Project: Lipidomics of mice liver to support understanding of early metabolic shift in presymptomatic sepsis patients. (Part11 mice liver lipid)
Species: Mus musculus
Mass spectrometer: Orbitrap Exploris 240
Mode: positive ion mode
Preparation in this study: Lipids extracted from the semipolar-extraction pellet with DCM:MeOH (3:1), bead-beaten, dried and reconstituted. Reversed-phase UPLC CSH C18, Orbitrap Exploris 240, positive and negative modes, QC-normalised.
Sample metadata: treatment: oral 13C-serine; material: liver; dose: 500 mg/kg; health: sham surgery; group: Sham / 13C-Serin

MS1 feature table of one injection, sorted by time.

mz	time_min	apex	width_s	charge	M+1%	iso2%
940.461	8.05	2.3e5	10	-	-	-
654.126	8.05	1.9e5	3	-	-	-
934.442	8.05	1.8e5	11	-	-	-
786.013	8.05	1.7e5	6	-	-	-
285.010	8.05	1.7e5	9	-	-	-
862.441	8.05	1.6e5	10	-	-	-
231.321	8.05	1.5e5	7	-	-	-
788.479	8.05	1.4e5	20	-	-	-
948.199	8.06	3.8e5	10	-	-	-
970.318	8.06	3.6e5	9	1	51	-
939.287	8.06	3.1e5	11	1	77	-
840.630	8.06	2.7e5	7	-	-	-
653.124	8.06	2.1e5	8	-	-	-
932.217	8.06	2.0e5	10	-	-	-
804.488	8.07	7.6e5	12	1	52	-
850.489	8.07	4.6e5	10	1	67	20
906.606	8.07	4.0e5	9	-	-	-
274.274	8.07	2.6e5	14	-	-	-
796.531	8.07	2.4e5	8	-	-	-
840.459	8.07	2.1e5	10	1	66	-
565.353	8.07	1.9e5	10	-	-	-
1002.429	8.07	1.6e5	4	-	-	-
227.447	8.07	1.4e5	10	-	-	-
445.119	8.07	1.3e5	8	-	-	-
834.224	8.07	1.3e5	7	-	-	-
810.503	8.08	6.8e5	9	-	-	-
873.477	8.08	4.1e5	6	-	-	-
799.595	8.08	2.7e5	10	-	-	-
778.538	8.09	5.3e5	10	1	61	-
387.214	8.09	1.8e5	18	-	-	-
344.228	8.09	1.5e5	56	-	-	-
839.627	8.10	5.3e5	9	-	-	-
995.603	8.10	4.2e5	9	1	77	78
438.379	8.10	2.3e5	91	-	-	-
371.240	8.11	7.7e5	25	-	-	-
818.565	8.11	3.5e5	7	1	55	-
907.610	8.11	2.3e5	9	-	-	-
242.121	8.11	2.1e5	90	-	-	-
835.222	8.11	1.6e5	5	-	-	-
656.526	8.11	1.6e5	7	-	-	-
1034.679	8.11	1.3e5	10	-	-	-
909.294	8.12	1.1e6	8	1	92	-
857.229	8.12	1.5e5	10	-	-	-
557.348	8.12	1.3e5	12	-	-	-
791.574	8.14	7.0e5	7	-	-	-
857.184	8.14	4.4e5	9	-	-	-
1482.052	8.14	4.2e5	6	1	93	41
331.248	8.14	2.3e5	12	-	-	-
860.184	8.14	1.7e5	8	-	-	-
837.564	8.14	1.7e5	9	-	-	-
553.407	8.14	1.3e5	17	-	-	-
840.586	8.14	1.3e5	7	1	82	-
832.581	8.15	6.1e5	10	1	55	-
818.194	8.15	3.0e5	9	1	83	50
236.168	8.15	2.9e5	16	-	-	-
817.193	8.15	2.8e5	9	-	-	-
228.105	8.15	2.4e5	13	-	-	-
761.491	8.15	2.1e5	11	-	-	-
890.444	8.15	1.8e5	9	-	-	-
602.425	8.15	1.4e5	9	-	-	-
584.474	8.15	1.4e5	32	-	-	-
761.006	8.15	1.3e5	5	-	-	-
891.544	8.15	1.3e5	10	-	-	-
894.277	8.16	5.5e5	9	1	79	68
873.160	8.16	3.3e5	9	1	77	81
649.476	8.16	3.2e5	10	1	54	-
909.571	8.16	1.5e5	9	-	-	-
908.293	8.17	1.3e6	9	-	-	-
789.611	8.17	4.2e5	8	1	54	-
585.449	8.17	4.0e5	10	1	49	-
822.458	8.17	4.0e5	11	1	53	-
858.185	8.17	3.4e5	8	1	87	-
884.428	8.17	1.8e5	10	-	-	-
790.446	8.17	1.3e5	10	-	-	-
830.567	8.18	1.0e6	11	1	61	-
822.541	8.18	7.8e5	10	-	-	-
800.474	8.18	4.8e5	9	1	55	-
1432.036	8.18	4.0e5	6	1	97	48
601.422	8.18	3.8e5	10	-	-	-
846.541	8.18	2.8e5	9	-	-	-
575.504	8.18	2.2e5	7	1	37	-
874.555	8.18	2.1e5	9	-	-	-
824.545	8.18	1.8e5	10	-	-	-
826.596	8.18	1.7e5	7	1	56	-
806.493	8.18	1.6e5	17	-	-	-
239.149	8.18	1.5e5	68	-	-	-
869.541	8.18	1.4e5	7	-	-	-
784.680	8.19	3.2e5	10	1	57	-
784.661	8.19	2.6e5	7	-	-	-
580.494	8.19	2.2e5	10	-	-	-
756.554	8.19	2.1e5	7	-	-	-
413.801	8.19	1.8e5	8	-	-	-
823.602	8.19	1.4e5	9	-	-	-
792.551	8.20	1.2e6	9	1	48	21
760.489	8.20	4.5e5	9	-	-	-
757.553	8.20	3.3e5	9	-	-	-
784.508	8.20	3.0e5	9	-	-	-
788.557	8.20	2.5e5	7	1	59	-
940.546	8.21	2.2e5	6	1	44	-
818.276	8.21	1.3e5	17	-	-	-
777.233	8.23	3.5e5	10	1	62	55
771.568	8.23	3.4e5	9	-	-	-
741.194	8.23	1.5e5	7	1	70	-
776.232	8.24	4.2e5	9	-	-	-
804.263	8.26	2.0e5	9	1	80	82
770.509	8.26	2.0e5	9	-	-	-
770.569	8.27	2.2e5	12	-	-	-
546.486	8.30	3.9e5	11	-	-	-
918.607	8.32	5.2e5	9	1	46	-
506.493	8.32	4.2e5	10	1	37	-
597.593	8.32	2.6e5	9	1	37	-
524.504	8.33	5.5e5	9	1	36	-
700.234	8.33	2.4e5	9	1	67	47
547.490	8.34	1.6e5	11	-	-	-
814.561	8.39	2.2e5	10	1	54	-
656.525	8.40	1.3e6	7	1	45	14
792.591	8.40	5.4e5	13	-	-	-
742.469	8.40	1.5e5	7	-	-	-
601.423	8.40	1.4e5	8	-	-	-
540.448	8.41	1.5e5	25	-	-	-
832.502	8.41	1.4e5	15	-	-	-
677.454	8.42	1.5e6	7	1	45	19
684.557	8.42	8.2e5	8	1	51	15
787.506	8.42	2.7e5	9	-	-	-
585.449	8.42	1.7e5	7	1	50	-
884.471	8.42	1.5e5	11	1	49	-
647.536	8.42	1.3e5	9	-	-	-
648.557	8.43	8.9e5	7	1	48	16
818.566	8.43	6.1e5	7	1	54	-
815.628	8.43	3.8e5	7	1	63	-
780.489	8.43	3.8e5	10	1	56	18
698.574	8.43	3.2e5	8	1	52	18
1484.069	8.43	2.8e5	7	1	104	51
662.572	8.43	2.1e5	8	1	51	-
800.520	8.43	1.9e5	10	1	67	-
589.483	8.43	1.7e5	9	1	54	-
639.271	8.43	1.4e5	7	1	49	-
794.563	8.44	3.7e5	7	1	47	-
793.598	8.44	2.5e5	12	-	-	-
1199.941	8.44	2.2e5	6	1	88	44
910.442	8.44	2.1e5	10	-	-	-
633.522	8.44	1.7e5	6	-	-	-
834.543	8.44	1.4e5	6	1	60	-
786.502	8.46	5.7e5	11	-	-	-
826.490	8.46	5.5e5	10	1	47	21
848.472	8.46	5.0e5	11	1	53	-
638.270	8.46	1.9e5	8	-	-	-
553.408	8.46	1.5e5	9	-	-	-
916.459	8.48	1.9e5	11	-	-	-
774.544	8.49	6.6e5	11	1	52	15
283.206	8.50	7.0e5	13	1	22	-
577.401	8.51	1.5e5	7	1	46	-
598.522	8.51	1.5e5	8	1	52	-
561.428	8.51	1.4e5	7	1	55	-
612.535	8.52	6.3e5	8	1	44	11
584.504	8.52	4.4e5	6	1	45	-
804.552	8.52	1.4e5	15	1	61	-
822.601	8.53	6.8e5	13	1	55	20
220.935	8.54	1.4e5	49	-	-	-
596.169	8.55	1.6e5	7	1	63	46
779.615	8.60	1.3e5	8	1	67	-
742.574	8.62	1.6e5	10	1	42	-
954.154	8.63	1.8e5	10	-	-	-
630.510	8.65	2.2e5	9	1	48	-
651.439	8.65	1.4e5	8	-	-	-
635.465	8.66	2.2e5	9	-	-	-
956.153	8.66	1.6e5	10	1	53	27
788.520	8.67	2.3e5	13	1	49	-
955.154	8.67	1.5e5	10	-	-	-
754.539	8.71	2.9e5	10	1	50	-
700.234	8.71	1.9e5	15	1	65	-
711.566	8.76	2.1e5	9	1	39	-
769.552	8.76	1.8e5	17	-	-	-
794.566	8.78	3.6e5	11	1	45	-
282.905	8.78	3.3e5	71	-	-	-
680.525	8.86	2.4e5	9	1	47	27
685.480	8.86	2.4e5	10	1	46	-
701.456	8.86	1.6e5	12	1	56	-
906.606	8.87	1.7e5	9	1	53	-
706.541	8.89	9.6e5	9	1	52	23
727.470	8.89	7.3e5	8	1	53	22
675.576	8.89	1.5e5	7	-	-	-
748.588	8.90	1.9e5	8	-	-	-
1107.168	8.90	1.7e5	11	-	-	-
1160.232	8.90	1.4e5	7	-	-	-
632.525	8.91	1.5e6	9	1	52	13
637.481	8.91	1.2e6	8	1	50	14
711.496	8.91	7.9e5	9	1	55	18
661.560	8.91	3.1e5	8	1	25	-
581.455	8.91	1.8e5	13	1	48	-
674.572	8.93	2.9e5	9	-	-	-
747.513	8.93	1.8e5	12	-	-	-
418.880	8.93	1.3e5	31	-	-	-
653.454	8.94	9.9e5	9	1	52	20
1105.170	8.94	2.8e5	13	-	-	-
660.557	8.95	5.9e5	7	-	-	-
1106.171	8.95	3.1e5	13	-	-	-
832.582	8.96	3.6e5	8	-	-	-
685.558	8.96	1.5e5	7	-	-	-
746.509	8.97	4.4e5	9	-	-	-
820.623	8.97	3.2e5	10	1	54	-
1104.170	8.97	3.0e5	11	-	-	-
214.089	8.97	1.5e5	3	-	-	-
846.593	8.98	3.0e5	7	-	-	-
940.544	8.98	1.8e5	5	-	-	-
788.480	8.98	1.6e5	5	-	-	-
834.683	8.99	1.1e6	9	1	42	-
853.573	8.99	4.9e5	7	1	76	-
887.569	8.99	3.3e5	6	-	-	-
976.524	8.99	2.5e5	10	-	-	-
970.513	8.99	2.5e5	13	-	-	-
833.587	8.99	2.2e5	7	-	-	-
361.366	8.99	1.7e5	51	-	-	-
997.617	8.99	1.6e5	7	-	-	-
354.285	8.99	1.4e5	42	-	-	-
720.537	8.99	1.4e5	4	-	-	-
1055.532	8.99	1.4e5	5	-	-	-
990.563	9.00	7.0e5	8	1	64	42
986.540	9.00	5.5e5	11	-	-	-
925.576	9.00	5.1e5	9	1	32	-
914.542	9.00	4.7e5	8	1	52	53
892.654	9.00	4.5e5	8	1	86	-
955.553	9.00	2.8e5	8	-	-	-
222.113	9.00	2.4e5	46	-	-	-
501.756	9.00	2.3e5	11	2	62	-
903.577	9.00	2.2e5	8	-	-	-
208.647	9.00	1.8e5	10	-	-	-
543.340	9.00	1.8e5	12	-	-	-
212.143	9.00	1.6e5	11	-	-	-
227.447	9.00	1.5e5	10	-	-	-
918.554	9.01	1.3e6	8	1	51	27
208.653	9.01	3.4e5	8	-	-	-
1296.877	9.01	3.0e5	5	1	74	-
203.081	9.01	3.0e5	8	-	-	-
835.738	9.01	3.0e5	5	-	-	-
908.523	9.01	2.5e5	11	-	-	-
1297.377	9.01	2.3e5	5	2	97	-
878.640	9.01	2.1e5	7	-	-	-
907.689	9.01	2.0e5	9	-	-	-
208.904	9.01	1.8e5	10	-	-	-
600.468	9.01	1.7e5	14	-	-	-
922.062	9.01	1.6e5	5	2	129	-
208.898	9.01	1.6e5	8	-	-	-
227.452	9.01	1.5e5	10	-	-	-
701.522	9.01	1.5e5	6	-	-	-
753.586	9.01	1.4e5	5	-	-	-
227.175	9.01	1.4e5	19	-	-	-
744.590	9.02	1.3e6	9	1	50	13
436.777	9.02	6.5e5	10	2	46	-
854.074	9.02	5.5e5	7	2	68	-
1018.557	9.02	5.2e5	7	1	69	-
203.086	9.02	5.2e5	11	-	-	-
845.590	9.02	4.1e5	5	2	97	-
1048.509	9.02	2.6e5	8	-	-	-
888.071	9.02	2.3e5	8	2	135	-
891.210	9.02	2.2e5	8	1	65	-
736.539	9.02	1.7e5	9	-	-	-
387.215	9.02	1.4e5	10	-	-	-
857.083	9.04	6.1e5	7	-	-	-
941.559	9.04	3.9e5	8	1	64	-
954.549	9.04	3.4e5	8	-	-	-
902.573	9.04	2.3e5	9	-	-	-
879.642	9.04	1.9e5	5	-	-	-
768.592	9.04	1.8e5	5	-	-	-
924.572	9.05	8.1e5	8	-	-	-
927.252	9.05	2.6e5	8	-	-	-
1054.528	9.05	2.5e5	8	-	-	-
921.563	9.05	2.3e5	9	-	-	-
452.394	9.05	2.0e5	7	-	-	-
1068.542	9.05	1.9e5	7	-	-	-
956.282	9.05	1.3e5	4	-	-	-
792.553	9.06	8.0e5	9	1	43	-
684.556	9.06	3.9e5	9	-	-	-
987.543	9.06	3.2e5	13	-	-	-
993.569	9.06	2.5e5	9	1	55	-
977.526	9.06	1.9e5	11	-	-	-
857.640	9.06	1.7e5	7	-	-	-
750.543	9.07	1.3e6	15	1	58	19
732.555	9.07	6.2e5	9	1	66	-
737.512	9.07	4.9e5	8	1	49	-
730.537	9.07	2.6e5	12	-	-	-
776.520	9.07	2.5e5	9	1	68	-
1044.202	9.07	2.0e5	13	-	-	-
368.425	9.07	1.6e5	81	-	-	-
394.316	9.07	1.5e5	5	-	-	-
677.455	9.08	6.4e5	9	1	48	-
371.240	9.08	5.1e5	16	-	-	-
753.485	9.08	4.2e5	9	1	58	-
910.523	9.08	1.7e5	5	-	-	-
992.736	9.08	1.5e5	4	-	-	-
863.625	9.08	1.5e5	11	-	-	-
557.349	9.08	1.4e5	5	-	-	-
394.353	9.08	1.4e5	20	-	-	-
520.333	9.08	1.4e5	6	-	-	-
768.554	9.09	6.7e5	11	1	55	22
772.526	9.09	2.9e5	9	1	50	-
656.525	9.10	8.0e5	9	1	48	19
661.480	9.12	7.9e5	9	1	55	18
685.559	9.12	2.8e5	7	-	-	-
840.574	9.12	2.4e5	9	1	49	-
790.537	9.12	1.3e5	8	-	-	-
818.522	9.13	1.5e5	9	-	-	-
653.454	9.17	1.0e6	11	1	43	17
637.480	9.18	1.3e6	11	1	45	11
518.457	9.18	5.3e5	8	1	43	-
490.426	9.19	5.4e5	9	1	36	-
350.892	9.19	2.4e5	71	-	-	-
532.473	9.19	2.2e5	9	1	44	-
546.488	9.20	5.3e5	9	1	39	-
770.605	9.20	2.7e5	13	1	39	-
432.280	9.20	1.3e5	21	-	-	-
660.557	9.21	1.0e6	8	1	45	12
808.583	9.21	6.1e5	3	-	-	-
807.572	9.21	5.2e5	3	-	-	-
926.268	9.21	3.7e5	3	1	55	-
925.271	9.21	3.6e5	3	-	-	-
674.572	9.21	3.4e5	9	1	47	16
473.399	9.21	2.6e5	9	1	44	-
764.523	9.21	2.4e5	3	-	-	-
766.537	9.21	2.3e5	3	1	44	-
781.555	9.21	1.7e5	13	-	-	-
214.918	9.22	2.6e5	93	-	-	-
1195.821	9.27	2.3e5	12	1	42	-
581.455	9.27	1.5e5	9	-	-	-
1215.747	9.29	2.5e5	9	1	78	44
220.935	9.30	1.6e5	18	-	-	-
288.922	9.31	3.1e5	26	-	-	-
1194.818	9.31	2.5e5	13	-	-	-
740.221	9.32	1.5e5	4	-	-	-
792.554	9.33	9.7e5	10	1	55	-
723.567	9.36	3.1e5	5	-	-	-
361.366	9.36	1.3e5	20	-	-	-
335.279	9.37	1.3e5	7	-	-	-
304.300	9.38	3.3e5	26	-	-	-
834.219	9.38	1.7e5	5	-	-	-
848.515	9.38	1.7e5	11	-	-	-
700.527	9.39	3.1e5	10	-	-	-
739.608	9.39	3.0e5	12	-	-	-
832.582	9.39	2.8e5	11	1	74	-
794.560	9.39	2.7e5	9	-	-	-
686.553	9.39	2.5e5	9	-	-	-
817.941	9.39	1.5e5	5	-	-	-
867.542	9.40	5.1e5	10	-	-	-
696.555	9.40	3.1e5	8	1	63	-
828.556	9.40	2.9e5	11	-	-	-
813.608	9.40	2.7e5	12	-	-	-
835.518	9.40	1.8e5	14	-	-	-
227.448	9.40	1.5e5	5	-	-	-
742.539	9.41	5.0e5	10	1	76	-
709.554	9.41	4.8e5	9	-	-	-
757.621	9.41	3.1e5	5	-	-	-
606.510	9.41	2.0e5	11	-	-	-
685.551	9.42	1.0e6	9	-	-	-
916.548	9.42	7.4e5	11	-	-	-
399.770	9.42	6.5e5	11	-	-	-
738.604	9.42	5.8e5	11	-	-	-
203.081	9.42	4.4e5	10	-	-	-
896.499	9.42	3.5e5	10	-	-	-
881.537	9.42	3.5e5	10	-	-	-
1352.003	9.42	3.4e5	8	1	119	-
781.062	9.42	3.0e5	9	-	-	-
228.105	9.42	3.0e5	10	-	-	-
860.512	9.42	2.1e5	7	-	-	-
1447.073	9.43	1.4e6	9	1	100	52
850.555	9.43	1.4e6	9	1	43	-
771.576	9.43	8.0e5	7	2	102	-
713.583	9.43	4.3e5	9	-	-	-
902.513	9.43	3.5e5	14	-	-	-
822.597	9.43	3.5e5	11	-	-	-
833.674	9.43	3.5e5	10	-	-	-
708.556	9.43	3.4e5	11	-	-	-
1159.349	9.43	3.0e5	5	2	119	-
841.529	9.43	2.8e5	12	-	-	-
701.527	9.43	2.0e5	9	-	-	-
396.332	9.43	1.6e5	8	-	-	-
783.068	9.44	1.2e6	7	1	25	-
912.527	9.44	7.5e5	13	1	64	-
780.560	9.44	6.5e5	9	-	-	-
818.639	9.44	5.9e5	9	1	66	-
1185.855	9.44	5.2e5	5	-	-	-
980.515	9.44	4.0e5	7	-	-	-
842.528	9.44	3.5e5	9	-	-	-
665.512	9.44	3.3e5	9	-	-	-
848.047	9.44	2.7e5	9	-	-	-
512.416	9.44	2.3e5	16	-	-	-
816.063	9.44	1.8e5	6	2	108	-
845.539	9.45	8.4e5	12	1	38	-
779.559	9.45	8.1e5	9	2	115	-
785.580	9.45	7.9e5	10	-	-	-
917.550	9.45	4.9e5	10	1	80	-
834.509	9.45	4.4e5	7	-	-	-
400.272	9.45	3.8e5	11	-	-	-
974.497	9.45	3.0e5	8	-	-	-
1151.363	9.45	2.8e5	3	1	94	-
484.384	9.45	2.6e5	15	-	-	-
868.547	9.45	2.5e5	9	-	-	-
558.422	9.45	2.3e5	9	-	-	-
361.366	9.45	1.8e5	12	-	-	-
798.599	9.47	9.3e5	11	1	51	-
919.557	9.47	7.8e5	6	1	64	-
